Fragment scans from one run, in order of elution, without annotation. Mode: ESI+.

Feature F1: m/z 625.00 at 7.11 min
91.055 <25.6>
149.024 <24.2>
211.110 <44.8>
227.107 <30.9>
240.233 <43.9>
280.206 <22.1>
284.237 <22.0>
286.253 <29.2>
326.175 <26.3>
349.198 <30.0>
351.157 <50.6>
353.173 <27.8>
366.204 <27.1>
451.294 <100.0>
452.298 <29.4>
481.304 <49.6>
523.314 <25.7>
587.172 <23.1>

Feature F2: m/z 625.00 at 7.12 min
91.054 <29.6>
149.024 <35.8>
207.066 <29.0>
211.111 <57.6>
227.107 <37.3>
286.254 <33.2>
310.180 <33.9>
339.157 <32.9>
349.198 <33.0>
351.157 <100.0>
353.173 <45.1>
372.232 <34.1>
380.295 <32.9>
392.258 <29.6>
451.292 <58.6>
481.303 <37.7>
485.280 <60.4>
587.173 <29.5>

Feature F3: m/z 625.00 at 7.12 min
91.054 <20.4>
149.024 <35.9>
207.066 <27.1>
211.111 <43.3>
227.107 <32.9>
283.169 <21.0>
286.253 <27.6>
310.180 <29.0>
339.157 <35.9>
349.198 <23.5>
351.157 <100.0>
353.172 <40.2>
372.232 <30.9>
380.295 <25.3>
392.257 <26.5>
485.279 <75.2>
486.283 <23.5>
617.127 <21.3>

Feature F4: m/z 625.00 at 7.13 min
149.023 <32.7>
207.066 <26.3>
211.111 <35.4>
227.107 <40.6>
265.158 <19.5>
283.169 <18.5>
286.253 <24.0>
293.164 <20.1>
310.180 <22.8>
339.158 <34.0>
349.199 <20.0>
351.158 <100.0>
353.173 <35.6>
372.232 <24.6>
485.280 <68.4>
486.283 <22.5>
532.285 <20.0>
617.126 <19.7>

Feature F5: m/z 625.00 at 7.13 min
149.024 <37.3>
207.066 <29.8>
211.111 <33.3>
227.107 <71.3>
265.159 <21.5>
286.253 <27.9>
293.162 <21.6>
310.180 <20.7>
313.185 <24.8>
337.180 <22.1>
339.157 <35.3>
349.198 <21.0>
351.157 <100.0>
353.172 <40.4>
378.279 <46.6>
485.280 <63.7>
532.285 <43.8>
532.787 <22.5>

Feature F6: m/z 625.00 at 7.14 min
149.024 <20.8>
207.066 <20.3>
211.112 <22.2>
227.107 <72.6>
256.264 <18.7>
286.253 <20.8>
296.202 <23.6>
313.186 <19.8>
337.181 <17.2>
339.157 <21.6>
349.199 <15.9>
351.158 <52.4>
353.173 <25.8>
378.279 <100.0>
379.282 <26.0>
485.280 <26.6>
532.285 <46.0>
532.787 <23.9>

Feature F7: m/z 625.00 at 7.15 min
149.024 <9.9>
165.071 <8.9>
207.067 <9.2>
211.111 <10.7>
227.107 <48.2>
256.263 <11.9>
286.253 <11.6>
296.201 <20.3>
313.186 <11.2>
319.132 <22.8>
337.179 <10.0>
349.199 <8.5>
351.158 <17.5>
353.173 <11.0>
378.279 <100.0>
379.282 <26.5>
532.284 <22.9>
532.786 <11.6>

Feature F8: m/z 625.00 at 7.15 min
165.071 <7.5>
207.067 <7.1>
209.095 <6.8>
211.112 <8.6>
227.107 <38.1>
256.264 <7.6>
280.206 <7.1>
286.253 <9.5>
296.202 <21.7>
304.108 <8.0>
313.183 <7.1>
319.131 <33.3>
337.179 <8.6>
351.159 <9.2>
353.174 <7.9>
378.279 <100.0>
379.282 <27.6>
532.285 <12.6>

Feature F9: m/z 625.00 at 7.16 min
165.070 <8.5>
207.066 <7.3>
209.095 <9.1>
211.112 <10.3>
227.107 <37.5>
280.206 <8.4>
284.237 <7.3>
286.253 <10.7>
296.201 <20.7>
304.108 <11.7>
313.183 <8.4>
319.131 <47.4>
320.135 <8.6>
337.179 <11.0>
353.174 <8.8>
378.279 <100.0>
379.283 <27.3>
532.285 <7.4>

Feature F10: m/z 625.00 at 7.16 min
165.070 <11.6>
209.096 <13.9>
211.112 <17.5>
227.107 <46.3>
280.206 <11.5>
284.237 <10.1>
286.253 <15.4>
296.201 <18.9>
297.186 <10.9>
304.108 <18.0>
313.183 <14.1>
319.131 <72.9>
320.135 <13.2>
337.180 <22.1>
349.198 <10.2>
353.174 <12.1>
378.279 <100.0>
379.282 <26.2>

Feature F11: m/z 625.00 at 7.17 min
165.071 <25.6>
197.097 <18.8>
209.096 <30.5>
211.112 <30.7>
227.107 <77.9>
280.206 <18.0>
286.253 <25.2>
296.202 <20.9>
297.186 <24.1>
304.107 <23.3>
313.183 <27.2>
319.131 <100.0>
320.135 <18.2>
337.178 <52.8>
353.173 <24.4>
378.279 <96.7>
379.282 <26.0>
435.236 <19.7>

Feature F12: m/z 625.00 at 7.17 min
165.070 <30.6>
197.096 <23.4>
209.096 <41.4>
211.112 <37.6>
227.107 <100.0>
268.207 <19.1>
280.206 <21.6>
284.237 <20.3>
286.253 <30.5>
297.185 <29.3>
298.253 <22.1>
313.183 <35.2>
319.131 <71.6>
337.179 <76.8>
349.198 <20.2>
353.170 <29.2>
378.279 <52.3>
435.234 <20.5>

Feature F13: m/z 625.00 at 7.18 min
165.071 <34.0>
197.096 <26.8>
207.067 <21.1>
209.095 <43.3>
211.112 <39.1>
214.253 <79.2>
227.107 <100.0>
240.233 <24.9>
286.253 <33.3>
297.185 <30.2>
298.253 <24.5>
313.182 <35.2>
337.178 <79.3>
341.172 <35.4>
353.168 <36.2>
421.256 <24.5>
554.298 <55.0>
554.800 <26.3>

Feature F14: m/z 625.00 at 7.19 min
165.071 <16.1>
197.095 <13.5>
209.095 <20.6>
211.112 <19.6>
214.253 <100.0>
215.257 <16.2>
227.107 <45.0>
240.232 <16.1>
286.253 <19.9>
297.185 <13.3>
298.253 <13.5>
313.181 <19.0>
337.178 <31.5>
341.172 <33.0>
353.168 <17.7>
554.297 <37.1>
554.798 <18.6>
617.362 <13.6>

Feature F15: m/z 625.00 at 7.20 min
197.096 <9.1>
209.095 <9.8>
211.111 <13.2>
214.253 <100.0>
215.257 <14.9>
227.107 <23.9>
240.232 <10.4>
286.253 <14.5>
298.252 <9.2>
313.182 <12.9>
331.152 <10.6>
337.180 <14.6>
341.172 <33.6>
353.167 <12.5>
402.337 <10.7>
554.297 <22.6>
554.800 <11.4>
617.362 <12.0>

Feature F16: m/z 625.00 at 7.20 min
189.091 <10.3>
211.111 <12.3>
214.253 <100.0>
215.257 <16.3>
227.107 <17.0>
280.207 <10.4>
286.253 <16.8>
298.252 <10.5>
313.181 <11.8>
317.211 <18.9>
331.152 <12.2>
337.183 <10.4>
341.172 <38.1>
353.168 <10.6>
376.263 <14.4>
402.337 <12.0>
554.297 <17.3>
617.362 <12.4>

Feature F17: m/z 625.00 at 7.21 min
207.066 <12.5>
211.111 <15.8>
214.253 <100.0>
215.257 <15.5>
280.206 <13.3>
286.253 <21.4>
294.185 <13.2>
298.253 <15.3>
313.181 <15.1>
317.211 <60.5>
331.152 <14.8>
341.172 <46.1>
353.172 <13.7>
376.263 <25.1>
391.272 <14.7>
451.293 <12.9>
513.267 <25.9>
542.420 <13.1>

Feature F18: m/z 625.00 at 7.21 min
163.076 <13.6>
207.066 <12.2>
211.112 <12.9>
214.253 <56.2>
280.206 <12.0>
286.253 <20.6>
294.186 <12.6>
298.253 <15.1>
313.180 <12.6>
317.211 <100.0>
318.214 <19.7>
341.172 <30.8>
376.263 <20.6>
391.273 <17.9>
451.293 <16.6>
495.319 <13.8>
513.267 <45.2>
542.421 <16.7>

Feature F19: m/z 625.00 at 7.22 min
163.075 <13.0>
211.112 <11.4>
214.253 <22.5>
280.206 <10.4>
286.253 <18.4>
298.253 <11.4>
313.180 <12.1>
317.211 <100.0>
318.214 <21.4>
341.173 <14.8>
353.173 <9.6>
376.263 <12.8>
391.272 <13.6>
451.291 <15.0>
495.319 <16.7>
513.267 <50.1>
514.271 <11.9>
542.420 <10.3>

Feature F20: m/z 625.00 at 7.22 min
163.075 <14.1>
207.066 <9.3>
211.111 <12.1>
214.254 <11.4>
280.206 <12.0>
286.253 <18.2>
298.253 <12.6>
299.190 <16.9>
313.181 <12.8>
317.211 <100.0>
318.214 <19.7>
353.173 <10.4>
391.270 <9.3>
451.292 <11.8>
495.319 <17.4>
513.267 <45.7>
514.271 <12.0>
576.312 <9.8>

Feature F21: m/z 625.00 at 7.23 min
123.080 <12.9>
163.075 <14.1>
207.066 <14.9>
211.112 <17.5>
268.206 <13.4>
280.207 <14.9>
286.253 <24.9>
298.253 <18.8>
299.187 <43.1>
313.181 <20.9>
317.211 <100.0>
318.214 <21.1>
353.173 <14.0>
405.225 <12.4>
495.319 <19.3>
513.267 <43.7>
576.310 <26.0>
576.813 <13.1>

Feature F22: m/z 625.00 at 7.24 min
207.065 <20.0>
211.112 <25.3>
268.206 <16.3>
280.205 <18.6>
286.253 <35.2>
298.253 <25.4>
299.188 <100.0>
300.194 <16.8>
313.180 <27.2>
317.211 <73.0>
353.172 <19.9>
361.239 <24.9>
363.215 <16.1>
495.319 <17.7>
513.267 <32.2>
576.310 <49.7>
576.812 <27.2>
577.313 <17.9>

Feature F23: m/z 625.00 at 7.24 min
207.066 <15.7>
211.112 <18.7>
228.269 <25.6>
280.206 <12.9>
286.253 <26.7>
298.253 <17.7>
299.190 <100.0>
300.195 <16.9>
313.181 <20.4>
317.210 <25.5>
353.173 <13.6>
361.239 <66.2>
362.243 <17.4>
363.215 <14.1>
376.263 <29.4>
396.290 <15.9>
576.310 <35.3>
576.812 <18.2>

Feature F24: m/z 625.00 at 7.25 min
149.024 <8.6>
207.066 <9.7>
211.112 <12.3>
228.269 <47.1>
286.253 <17.7>
298.253 <10.2>
299.192 <63.3>
300.198 <11.5>
313.181 <12.2>
346.216 <11.8>
353.174 <8.7>
361.240 <100.0>
362.244 <25.8>
376.264 <43.5>
377.266 <13.5>
378.278 <9.2>
396.289 <25.2>
576.311 <14.5>

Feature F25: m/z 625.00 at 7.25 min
207.066 <6.8>
211.112 <8.2>
228.269 <54.9>
229.273 <9.7>
286.253 <11.6>
298.254 <7.2>
299.193 <33.3>
313.181 <7.7>
346.217 <12.5>
361.240 <100.0>
362.243 <25.3>
376.263 <44.6>
377.265 <12.6>
378.278 <10.2>
396.290 <29.3>
397.293 <8.9>
405.225 <6.2>
569.259 <6.5>

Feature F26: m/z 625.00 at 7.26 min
207.066 <6.6>
211.111 <8.4>
228.269 <61.1>
229.272 <9.9>
286.253 <10.6>
298.253 <7.4>
299.195 <21.6>
313.180 <7.3>
346.216 <12.5>
361.240 <100.0>
362.244 <26.3>
376.263 <45.4>
377.265 <12.5>
378.278 <12.7>
396.289 <35.5>
397.293 <10.4>
405.225 <6.2>
569.257 <16.7>

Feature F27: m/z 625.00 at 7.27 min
211.112 <11.1>
228.269 <68.3>
229.272 <11.3>
242.285 <11.6>
286.254 <13.1>
299.198 <17.3>
346.216 <12.8>
361.240 <100.0>
362.244 <26.2>
367.152 <10.4>
376.264 <47.1>
377.266 <13.4>
378.278 <15.4>
396.290 <43.6>
397.294 <12.6>
405.225 <10.0>
569.257 <39.5>
570.260 <10.8>

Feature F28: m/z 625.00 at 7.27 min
211.112 <14.0>
228.269 <58.8>
242.285 <21.8>
286.253 <16.2>
298.253 <12.9>
299.199 <12.0>
313.180 <12.0>
346.216 <12.1>
361.240 <100.0>
362.243 <25.7>
367.151 <12.7>
376.263 <46.2>
377.266 <13.5>
378.279 <18.6>
396.290 <39.5>
405.224 <12.4>
569.257 <61.1>
570.261 <16.7>

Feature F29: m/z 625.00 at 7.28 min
211.111 <11.1>
228.269 <26.0>
242.284 <14.6>
286.253 <13.5>
298.253 <10.7>
313.181 <11.1>
346.216 <12.7>
353.174 <10.5>
361.240 <100.0>
362.243 <26.2>
376.263 <47.6>
377.266 <12.6>
378.278 <11.9>
396.289 <16.8>
465.280 <11.5>
569.257 <44.0>
570.261 <11.9>
598.325 <12.4>

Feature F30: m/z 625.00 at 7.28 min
211.111 <7.1>
219.187 <5.8>
228.269 <8.2>
242.285 <6.5>
286.253 <8.5>
298.253 <7.0>
313.180 <7.1>
346.216 <12.8>
353.173 <7.2>
361.240 <100.0>
362.243 <26.1>
376.263 <46.0>
377.265 <13.2>
378.276 <6.1>
465.281 <9.6>
495.126 <13.6>
569.256 <15.7>
598.324 <8.7>

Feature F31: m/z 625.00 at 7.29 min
211.112 <6.0>
279.167 <4.3>
286.253 <7.1>
298.253 <5.3>
313.180 <5.3>
341.172 <5.4>
346.216 <13.0>
353.172 <5.2>
361.240 <100.0>
362.243 <25.7>
376.263 <46.8>
377.266 <13.1>
465.281 <8.9>
495.126 <16.4>
496.130 <3.9>
505.333 <6.0>
569.256 <5.6>
598.322 <6.2>

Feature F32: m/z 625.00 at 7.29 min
211.111 <7.0>
279.169 <5.1>
286.253 <8.2>
298.253 <5.7>
313.180 <5.4>
341.172 <7.1>
346.216 <12.4>
353.172 <4.8>
361.240 <100.0>
362.243 <26.1>
376.263 <47.6>
377.266 <13.0>
465.287 <9.6>
495.126 <21.8>
496.128 <5.1>
499.295 <4.4>
505.333 <8.5>
598.323 <4.0>

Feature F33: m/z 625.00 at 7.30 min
211.112 <9.3>
223.110 <6.5>
286.253 <12.0>
298.253 <8.2>
313.180 <7.6>
341.172 <12.2>
346.216 <12.6>
351.158 <6.9>
361.240 <100.0>
362.243 <26.3>
376.263 <49.0>
377.266 <14.4>
431.260 <6.4>
465.304 <21.8>
495.126 <31.1>
496.130 <6.9>
499.295 <8.7>
505.333 <17.2>

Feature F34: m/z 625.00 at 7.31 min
211.112 <15.8>
283.170 <12.5>
286.253 <21.0>
298.253 <14.6>
313.179 <12.2>
341.172 <26.0>
346.216 <12.6>
351.158 <17.7>
361.239 <100.0>
362.243 <25.6>
376.263 <48.9>
377.265 <13.4>
431.260 <14.0>
465.309 <68.1>
466.313 <20.6>
495.125 <38.5>
499.296 <14.9>
505.334 <42.7>

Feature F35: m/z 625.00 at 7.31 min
211.112 <14.8>
223.112 <12.3>
280.205 <12.5>
283.171 <13.9>
286.253 <22.4>
298.252 <15.6>
313.180 <13.6>
341.172 <28.5>
351.158 <20.9>
361.239 <51.6>
362.243 <13.0>
376.263 <24.3>
431.259 <15.2>
465.310 <100.0>
466.313 <28.9>
495.126 <23.3>
505.334 <54.5>
506.337 <12.8>

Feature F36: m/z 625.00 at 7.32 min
211.112 <17.4>
223.112 <12.9>
265.158 <12.2>
280.205 <13.9>
283.169 <13.3>
286.253 <24.8>
298.253 <17.8>
299.201 <16.7>
313.180 <16.2>
341.172 <30.2>
348.173 <23.6>
351.158 <20.3>
361.238 <23.0>
431.260 <19.3>
465.310 <100.0>
466.314 <29.8>
505.335 <71.6>
506.338 <16.8>

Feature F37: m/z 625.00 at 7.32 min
211.111 <22.5>
280.206 <15.9>
281.192 <24.0>
283.170 <16.2>
286.253 <27.3>
298.253 <23.0>
299.199 <38.5>
313.181 <18.5>
341.172 <35.0>
348.172 <43.8>
350.172 <15.6>
351.160 <18.1>
431.260 <22.9>
465.309 <80.8>
466.313 <24.5>
505.334 <100.0>
506.337 <23.5>
620.338 <19.0>

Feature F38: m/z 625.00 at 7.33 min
211.112 <21.9>
281.189 <30.2>
283.170 <14.1>
286.253 <22.9>
298.253 <19.9>
299.200 <56.3>
313.180 <18.5>
341.173 <29.1>
348.173 <50.5>
349.181 <18.8>
350.171 <17.3>
431.259 <21.6>
449.250 <17.0>
453.244 <14.3>
465.309 <40.4>
505.334 <100.0>
506.338 <25.3>
620.338 <19.1>

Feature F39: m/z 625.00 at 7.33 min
128.062 <13.1>
211.112 <22.1>
281.190 <30.3>
286.253 <19.8>
298.252 <15.8>
299.200 <55.7>
300.204 <11.9>
313.180 <15.5>
341.173 <20.3>
348.173 <41.0>
349.185 <16.5>
350.171 <12.4>
431.259 <15.7>
449.251 <14.1>
453.246 <11.7>
465.307 <14.2>
505.334 <100.0>
506.337 <25.0>

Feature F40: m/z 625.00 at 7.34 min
115.054 <9.6>
128.062 <9.3>
207.065 <8.5>
211.112 <22.7>
281.190 <25.3>
286.253 <15.8>
298.252 <13.4>
299.199 <44.2>
313.179 <11.7>
337.142 <9.1>
341.173 <13.1>
348.172 <26.5>
349.185 <10.5>
431.260 <12.8>
449.249 <10.1>
481.223 <9.1>
505.334 <100.0>
506.338 <24.2>

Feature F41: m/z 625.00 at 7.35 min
115.055 <7.5>
207.065 <8.4>
211.112 <22.0>
280.206 <7.6>
281.189 <16.6>
286.253 <14.1>
298.253 <12.9>
299.200 <28.3>
300.269 <7.6>
313.181 <10.5>
337.142 <7.4>
341.172 <8.9>
348.172 <14.6>
431.259 <9.0>
449.252 <7.8>
481.222 <10.5>
505.334 <100.0>
506.338 <24.8>

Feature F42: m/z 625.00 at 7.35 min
123.081 <6.5>
149.024 <7.0>
207.066 <8.4>
211.112 <21.2>
262.159 <7.5>
280.169 <7.2>
281.188 <11.0>
286.253 <13.0>
298.253 <11.0>
299.200 <16.4>
300.268 <6.6>
313.180 <9.7>
348.170 <8.4>
431.260 <8.1>
481.221 <11.9>
505.334 <100.0>
506.337 <23.7>
511.157 <12.6>

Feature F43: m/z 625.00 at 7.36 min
149.023 <8.2>
207.065 <11.0>
211.112 <23.1>
262.158 <10.9>
265.107 <8.2>
280.171 <13.5>
286.253 <13.2>
298.253 <10.3>
299.200 <10.3>
313.180 <9.0>
355.082 <7.1>
436.211 <8.2>
481.222 <12.4>
505.334 <100.0>
506.337 <24.3>
509.305 <8.0>
511.157 <30.8>
512.161 <7.8>

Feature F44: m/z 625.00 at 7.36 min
149.023 <11.6>
189.055 <7.8>
207.066 <14.4>
211.111 <22.5>
262.159 <12.7>
265.107 <11.1>
280.170 <14.1>
286.253 <12.9>
298.253 <10.5>
313.180 <8.2>
355.081 <10.4>
436.211 <9.6>
481.221 <10.9>
505.334 <100.0>
506.337 <24.9>
509.307 <16.8>
511.156 <53.1>
512.160 <13.7>

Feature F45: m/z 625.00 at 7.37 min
149.024 <14.0>
189.056 <9.6>
207.066 <15.9>
211.112 <19.7>
262.159 <11.2>
265.107 <14.8>
280.171 <12.8>
286.253 <13.0>
297.040 <8.4>
298.253 <10.7>
313.180 <8.5>
355.082 <13.5>
471.165 <9.6>
505.335 <100.0>
506.338 <23.2>
509.307 <24.0>
511.158 <70.3>
512.161 <16.4>

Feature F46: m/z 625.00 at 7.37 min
149.024 <13.0>
189.056 <8.4>
207.066 <15.9>
211.112 <17.6>
262.160 <8.0>
265.108 <11.8>
280.170 <8.6>
286.253 <13.3>
298.253 <11.0>
313.180 <8.5>
355.081 <10.5>
465.308 <11.6>
471.165 <9.4>
505.335 <100.0>
506.337 <24.4>
509.307 <26.5>
511.157 <65.1>
512.160 <16.8>

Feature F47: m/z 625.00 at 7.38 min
149.024 <10.6>
189.056 <7.1>
207.066 <12.9>
211.112 <19.3>
265.107 <9.3>
280.206 <7.9>
286.253 <12.9>
298.253 <11.4>
313.180 <8.5>
355.081 <7.9>
402.336 <13.5>
449.251 <6.3>
465.308 <19.8>
505.334 <100.0>
506.337 <24.0>
509.306 <22.9>
511.157 <47.2>
512.161 <12.4>

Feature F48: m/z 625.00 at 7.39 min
149.024 <7.8>
207.066 <10.8>
211.112 <21.9>
265.107 <7.4>
280.206 <8.2>
286.253 <14.3>
294.185 <9.6>
298.253 <12.5>
313.181 <10.2>
402.336 <28.1>
403.339 <7.7>
465.309 <26.0>
466.314 <7.3>
505.334 <100.0>
506.338 <26.4>
509.306 <15.0>
511.157 <29.8>
549.358 <8.2>

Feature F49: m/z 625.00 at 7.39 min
112.113 <8.0>
207.066 <10.4>
211.112 <24.2>
280.206 <10.3>
286.253 <15.8>
294.185 <13.2>
298.253 <13.4>
313.180 <11.5>
353.172 <7.9>
402.336 <39.0>
403.339 <10.1>
465.309 <24.6>
503.249 <8.3>
505.334 <100.0>
506.338 <25.2>
509.305 <9.4>
511.157 <20.3>
549.359 <9.2>

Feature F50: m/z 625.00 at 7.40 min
149.023 <9.4>
207.065 <11.4>
211.111 <27.6>
279.094 <8.1>
280.205 <11.2>
286.252 <17.6>
294.186 <15.7>
298.253 <15.1>
313.181 <14.2>
353.173 <10.3>
402.336 <34.7>
403.339 <9.9>
465.307 <17.7>
503.247 <9.5>
505.334 <100.0>
506.337 <25.1>
511.157 <28.6>
549.358 <11.0>

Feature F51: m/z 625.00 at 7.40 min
149.023 <13.3>
207.066 <16.1>
211.112 <27.0>
265.107 <11.2>
280.206 <11.7>
286.253 <19.1>
294.185 <11.1>
298.253 <15.4>
313.182 <17.3>
353.173 <10.9>
355.082 <10.2>
402.337 <23.4>
465.308 <9.8>
505.334 <100.0>
506.338 <25.3>
511.157 <57.4>
512.162 <14.1>
549.359 <11.9>

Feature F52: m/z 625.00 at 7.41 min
149.023 <20.8>
189.056 <13.8>
207.066 <23.4>
211.112 <27.3>
265.108 <17.6>
280.207 <12.8>
286.253 <22.6>
298.253 <17.7>
313.181 <19.8>
353.173 <15.7>
355.081 <17.3>
402.337 <12.7>
493.275 <16.3>
505.334 <94.8>
506.337 <22.5>
511.157 <100.0>
512.161 <25.0>
549.360 <14.8>

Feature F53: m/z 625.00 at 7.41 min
149.024 <18.0>
189.056 <11.1>
207.066 <19.9>
211.112 <19.5>
265.108 <16.0>
286.253 <16.0>
297.040 <11.3>
298.253 <14.4>
313.182 <15.1>
353.172 <16.0>
355.081 <15.6>
471.166 <11.3>
493.277 <11.7>
505.334 <54.3>
506.337 <13.5>
511.158 <100.0>
512.161 <25.8>
549.360 <12.0>

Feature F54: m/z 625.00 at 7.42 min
149.023 <17.2>
207.065 <19.9>
211.112 <20.6>
265.108 <16.0>
286.253 <14.4>
297.039 <11.4>
298.253 <13.5>
313.181 <13.9>
353.173 <20.2>
355.081 <15.9>
413.178 <14.4>
435.236 <14.5>
471.165 <10.8>
505.334 <43.9>
506.338 <10.8>
511.157 <100.0>
512.161 <25.2>
549.359 <12.9>

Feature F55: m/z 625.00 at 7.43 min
149.023 <18.8>
189.055 <11.1>
207.065 <20.6>
211.112 <24.9>
265.107 <15.3>
286.253 <17.9>
298.253 <16.3>
313.181 <13.6>
319.188 <10.5>
353.172 <24.7>
355.082 <15.3>
413.178 <28.7>
435.236 <26.8>
471.165 <10.4>
505.334 <39.3>
511.157 <100.0>
512.161 <23.9>
549.359 <17.0>

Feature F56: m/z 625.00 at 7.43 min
123.081 <13.8>
149.024 <22.0>
207.066 <25.3>
211.112 <36.2>
265.108 <15.9>
286.253 <24.1>
298.254 <22.2>
313.181 <19.2>
349.200 <15.0>
353.172 <32.1>
355.081 <14.7>
413.178 <65.5>
435.236 <46.2>
505.334 <40.0>
511.157 <100.0>
512.161 <22.5>
549.359 <24.5>
553.334 <13.9>

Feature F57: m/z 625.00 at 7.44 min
112.113 <18.4>
149.024 <23.5>
207.066 <26.7>
211.112 <40.9>
286.253 <32.2>
298.253 <28.1>
313.181 <23.6>
349.197 <18.4>
353.172 <29.8>
379.203 <20.2>
413.178 <100.0>
414.182 <18.4>
435.236 <58.8>
505.333 <39.3>
511.157 <86.4>
512.161 <19.8>
549.359 <29.0>
553.333 <40.4>

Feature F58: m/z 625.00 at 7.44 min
112.113 <21.3>
123.081 <20.6>
149.023 <24.5>
207.066 <28.6>
211.112 <44.5>
286.253 <36.3>
297.185 <30.1>
298.253 <31.1>
299.200 <20.3>
313.181 <22.4>
353.174 <24.2>
379.202 <44.0>
413.179 <100.0>
435.236 <51.5>
505.334 <34.3>
511.158 <73.8>
549.360 <31.2>
553.334 <67.0>

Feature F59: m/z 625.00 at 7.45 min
149.024 <31.3>
207.066 <36.4>
211.112 <53.5>
277.177 <34.8>
286.253 <42.8>
297.185 <66.9>
298.254 <43.1>
299.199 <28.0>
363.214 <29.3>
379.200 <100.0>
380.258 <37.2>
413.178 <95.8>
435.237 <46.8>
493.277 <28.1>
505.333 <38.8>
511.158 <91.5>
549.359 <39.9>
553.334 <96.3>

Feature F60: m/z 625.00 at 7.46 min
123.081 <21.3>
149.024 <23.6>
207.066 <27.8>
211.112 <38.7>
277.178 <32.0>
286.253 <31.5>
297.186 <65.2>
298.253 <29.6>
310.180 <24.7>
363.215 <25.7>
379.200 <100.0>
380.258 <28.9>
413.179 <36.4>
421.254 <26.1>
493.276 <22.5>
511.158 <69.8>
549.359 <28.9>
553.334 <56.9>

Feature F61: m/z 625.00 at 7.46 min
207.066 <26.1>
211.112 <41.4>
277.178 <43.2>
286.253 <33.2>
297.186 <68.8>
298.253 <34.0>
299.199 <24.0>
310.181 <43.0>
363.214 <29.7>
373.143 <24.9>
379.201 <100.0>
421.254 <32.3>
479.325 <46.5>
493.276 <26.1>
511.158 <73.5>
538.390 <42.2>
549.360 <24.7>
553.332 <35.6>

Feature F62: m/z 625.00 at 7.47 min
207.066 <31.8>
211.112 <57.9>
277.178 <62.4>
286.253 <38.5>
297.185 <69.8>
298.253 <39.7>
310.180 <75.3>
349.115 <33.6>
363.213 <41.5>
373.142 <51.5>
379.200 <100.0>
421.253 <40.6>
443.232 <33.0>
467.272 <39.9>
479.325 <72.9>
511.157 <86.1>
538.388 <69.5>
549.358 <31.3>

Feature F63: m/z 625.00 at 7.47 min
211.112 <61.0>
277.177 <88.4>
286.253 <49.9>
297.185 <53.6>
298.253 <50.2>
307.188 <45.8>
310.180 <100.0>
319.188 <36.6>
321.147 <41.6>
349.115 <45.7>
363.214 <56.7>
373.142 <68.0>
379.201 <77.7>
421.256 <39.9>
467.272 <50.0>
479.324 <78.6>
511.157 <79.2>
538.389 <77.3>

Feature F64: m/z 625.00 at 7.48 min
211.075 <77.1>
211.112 <53.6>
277.177 <91.5>
286.253 <50.1>
298.253 <48.2>
300.268 <41.8>
307.188 <65.7>
310.180 <95.1>
321.146 <100.0>
349.115 <38.2>
363.215 <64.8>
373.142 <70.0>
379.202 <44.6>
467.272 <39.9>
479.324 <59.5>
511.158 <53.4>
538.389 <47.9>
547.274 <43.0>

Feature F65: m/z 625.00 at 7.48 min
211.076 <70.7>
211.112 <28.7>
277.178 <46.2>
286.254 <25.8>
298.253 <27.7>
299.200 <18.5>
300.268 <22.3>
307.188 <44.9>
310.180 <35.7>
321.147 <100.0>
322.150 <18.9>
363.213 <41.6>
373.142 <29.0>
399.199 <20.0>
407.239 <18.3>
537.301 <19.8>
547.275 <25.2>
593.385 <21.2>

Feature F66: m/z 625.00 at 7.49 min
211.076 <61.9>
211.112 <18.6>
277.177 <28.8>
286.252 <19.3>
298.253 <22.4>
300.269 <20.8>
307.188 <35.3>
310.180 <17.2>
321.146 <100.0>
322.149 <20.0>
349.198 <17.2>
351.157 <33.1>
363.214 <35.5>
373.143 <15.4>
399.198 <20.0>
503.316 <18.3>
547.272 <16.8>
593.385 <18.2>

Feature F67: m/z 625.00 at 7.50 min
211.076 <49.1>
211.112 <19.2>
265.163 <13.5>
277.178 <21.9>
281.149 <13.5>
286.253 <18.6>
298.253 <18.6>
300.269 <18.8>
307.188 <30.8>
321.146 <100.0>
322.150 <19.1>
349.198 <22.0>
351.157 <54.4>
353.172 <22.1>
363.214 <32.3>
399.198 <20.8>
503.317 <18.3>
593.384 <17.8>

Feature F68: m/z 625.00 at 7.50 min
175.076 <17.8>
189.091 <24.6>
211.076 <38.4>
211.111 <21.7>
277.177 <22.3>
286.253 <22.1>
298.254 <20.8>
300.269 <19.9>
307.188 <33.9>
321.147 <100.0>
322.149 <19.0>
349.199 <22.4>
351.157 <89.6>
353.173 <54.0>
363.214 <32.0>
399.199 <18.1>
503.317 <24.9>
593.386 <17.1>

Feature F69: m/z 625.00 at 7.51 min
189.091 <33.7>
211.076 <21.2>
211.112 <24.3>
277.177 <24.8>
283.169 <24.1>
286.253 <18.7>
298.253 <17.6>
300.269 <17.7>
307.188 <32.7>
313.179 <17.7>
321.147 <75.9>
349.198 <19.8>
351.157 <100.0>
352.161 <18.6>
353.172 <87.1>
363.214 <30.8>
503.318 <28.2>
597.360 <21.6>

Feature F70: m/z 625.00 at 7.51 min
189.091 <32.9>
211.112 <21.4>
277.177 <23.8>
283.169 <25.4>
286.253 <15.4>
298.253 <15.3>
300.269 <15.4>
307.188 <25.2>
313.180 <21.3>
321.147 <45.7>
351.157 <72.4>
352.161 <14.1>
353.172 <100.0>
354.176 <20.6>
363.215 <22.9>
376.263 <14.6>
503.318 <26.7>
597.360 <24.0>

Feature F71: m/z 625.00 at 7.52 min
189.091 <29.5>
211.112 <23.2>
277.177 <20.1>
283.169 <25.1>
286.253 <14.2>
298.253 <13.9>
300.269 <15.6>
307.188 <19.7>
313.180 <20.1>
315.195 <20.2>
321.147 <23.6>
351.158 <47.5>
353.173 <100.0>
354.176 <18.7>
363.214 <16.0>
479.262 <14.4>
503.318 <25.1>
597.359 <21.7>

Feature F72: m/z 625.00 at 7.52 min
189.090 <26.8>
211.111 <30.0>
277.177 <20.8>
283.169 <23.7>
286.253 <16.7>
298.253 <17.4>
300.269 <21.9>
307.188 <17.0>
313.180 <22.4>
315.195 <43.3>
351.157 <36.1>
353.172 <100.0>
354.176 <18.7>
363.213 <15.2>
378.279 <35.2>
479.261 <26.5>
503.318 <31.1>
597.358 <19.2>

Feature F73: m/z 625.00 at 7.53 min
189.090 <26.7>
211.111 <43.2>
277.177 <24.3>
278.190 <31.7>
283.170 <27.9>
286.253 <27.1>
296.202 <23.4>
298.253 <27.6>
300.269 <38.5>
307.187 <25.1>
313.181 <24.2>
315.196 <78.7>
351.158 <24.7>
353.173 <100.0>
378.279 <76.5>
479.261 <51.6>
503.318 <46.0>
607.378 <24.0>

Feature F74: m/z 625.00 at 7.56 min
189.090 <11.1>
195.114 <8.2>
211.112 <16.0>
269.191 <9.3>
286.253 <8.9>
288.269 <10.6>
298.253 <11.3>
300.269 <15.8>
319.189 <12.7>
353.172 <100.0>
354.176 <20.3>
399.199 <31.5>
465.281 <17.2>
494.296 <8.7>
556.436 <13.8>
579.383 <9.1>
591.301 <12.0>
607.380 <14.8>

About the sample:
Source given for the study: cover crops
This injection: setting: hydroponic; method: UPLC T3 column, positive mode, Q-TOF DIA; material: root exudate
Dataset: CoverCrop RootExudates LCMS/MS DIA
MassIVE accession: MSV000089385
